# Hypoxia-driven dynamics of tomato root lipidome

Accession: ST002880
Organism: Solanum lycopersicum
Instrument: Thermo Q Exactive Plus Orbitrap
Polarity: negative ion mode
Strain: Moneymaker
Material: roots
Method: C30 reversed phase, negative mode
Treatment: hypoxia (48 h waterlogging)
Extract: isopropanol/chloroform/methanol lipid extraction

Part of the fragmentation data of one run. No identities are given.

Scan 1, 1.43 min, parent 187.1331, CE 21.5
strong (>30%): 125.0958 187.1326
medium (5-30%): 141.1272
weak (<5%): 169.0857

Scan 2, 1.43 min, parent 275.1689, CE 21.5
strong (>30%): 69.0406 275.1687
medium (5-30%): 69.0448 199.8502
weak (<5%): 79.9560 103.8514 123.9266

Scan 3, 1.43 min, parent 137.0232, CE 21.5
strong (>30%): 93.0331 137.0233
medium (5-30%): 74.9244

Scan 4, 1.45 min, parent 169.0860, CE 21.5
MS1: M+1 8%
strong (>30%): 125.0958 169.0858
medium (5-30%): 69.9495 69.9538

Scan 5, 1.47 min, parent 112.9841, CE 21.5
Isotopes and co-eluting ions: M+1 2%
strong (>30%): 68.9942
medium (5-30%): 112.9841

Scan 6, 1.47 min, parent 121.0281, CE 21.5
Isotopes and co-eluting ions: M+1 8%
strong (>30%): 121.0281
weak (<5%): 70.3704

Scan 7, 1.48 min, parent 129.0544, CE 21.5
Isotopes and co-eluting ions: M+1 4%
strong (>30%): 84.9836 85.0280 99.9241 129.0541
medium (5-30%): 119.0935

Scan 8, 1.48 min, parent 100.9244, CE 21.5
strong (>30%): 100.9246
weak (<5%): 70.9128 83.9292

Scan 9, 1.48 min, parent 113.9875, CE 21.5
strong (>30%): 68.9942 69.9975 97.9298
medium (5-30%): 113.9873

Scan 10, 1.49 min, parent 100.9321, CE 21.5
strong (>30%): 100.9321
medium (5-30%): 99.9243 100.9246
weak (<5%): 100.8978

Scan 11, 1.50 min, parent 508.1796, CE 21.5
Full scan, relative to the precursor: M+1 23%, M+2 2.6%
strong (>30%): 112.9841
medium (5-30%): 68.9942

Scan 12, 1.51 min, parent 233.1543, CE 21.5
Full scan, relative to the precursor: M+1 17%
strong (>30%): 233.1542
weak (<5%): 57.9822 83.0484 188.9419 197.1859

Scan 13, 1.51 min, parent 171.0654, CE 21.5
strong (>30%): 127.0751 171.0654
medium (5-30%): 59.0123 109.0645 114.9327 127.1117 134.8939 135.8914 136.8911 153.0907

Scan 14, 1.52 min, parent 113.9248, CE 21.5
strong (>30%): 113.9248
medium (5-30%): 68.9942 69.9976 97.9298
weak (<5%): 71.0860 71.0902

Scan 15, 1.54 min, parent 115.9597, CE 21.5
strong (>30%): 99.9243
medium (5-30%): 115.9622

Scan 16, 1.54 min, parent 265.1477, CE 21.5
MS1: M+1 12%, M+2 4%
strong (>30%): 265.1478
weak (<5%): 79.9568 96.9583

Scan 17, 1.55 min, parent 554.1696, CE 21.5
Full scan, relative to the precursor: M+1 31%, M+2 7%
strong (>30%): 158.9744
medium (5-30%): 100.9321 115.9193

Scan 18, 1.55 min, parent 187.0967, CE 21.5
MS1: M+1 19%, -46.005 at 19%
strong (>30%): 125.0958 187.0968
medium (5-30%): 113.9248 158.8918 159.8929
weak (<5%): 99.9242 115.9195 141.1272 142.8969 143.8983

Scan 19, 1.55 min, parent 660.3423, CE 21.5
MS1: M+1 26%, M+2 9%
strong (>30%): 265.1478

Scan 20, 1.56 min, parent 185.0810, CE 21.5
strong (>30%): 141.0909 185.0810
medium (5-30%): 99.0799 99.9241 123.0800 125.0956 138.8896 140.8662 140.8985 156.8939

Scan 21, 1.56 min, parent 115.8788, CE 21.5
strong (>30%): 69.3204 99.9243

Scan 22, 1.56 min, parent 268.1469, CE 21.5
strong (>30%): 268.1458
medium (5-30%): 59.0122 210.0884 211.0925 224.1734
weak (<5%): 100.1191 142.0946 145.1208 195.0692

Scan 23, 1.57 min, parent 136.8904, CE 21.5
strong (>30%): 136.8905
weak (<5%): 93.0330 134.0994

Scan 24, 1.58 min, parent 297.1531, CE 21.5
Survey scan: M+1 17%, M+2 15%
strong (>30%): 297.1527
weak (<5%): 74.0244 82.9193 87.0072 174.0032 183.0125 225.8186 249.2962

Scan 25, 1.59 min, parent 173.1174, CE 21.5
strong (>30%): 99.9242 100.9321 111.0802 115.9193 116.9271 173.1172
medium (5-30%): 59.0122 85.9449 129.8780 129.9350

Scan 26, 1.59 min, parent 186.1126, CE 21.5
strong (>30%): 125.0958 186.1125
weak (<5%): 127.8875 158.8914

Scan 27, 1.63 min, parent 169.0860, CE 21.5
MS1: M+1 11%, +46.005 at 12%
strong (>30%): 69.0430 125.0959 169.0860
medium (5-30%): 71.0488
weak (<5%): 97.0644 125.0593 134.8935

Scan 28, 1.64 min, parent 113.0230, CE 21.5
strong (>30%): 68.9942

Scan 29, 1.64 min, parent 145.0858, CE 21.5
strong (>30%): 100.9321 115.9193
medium (5-30%): 99.9244 101.9324 116.9194
weak (<5%): 71.0488

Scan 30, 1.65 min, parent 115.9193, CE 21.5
strong (>30%): 115.9193
medium (5-30%): 99.9243
weak (<5%): 70.4352 70.4394
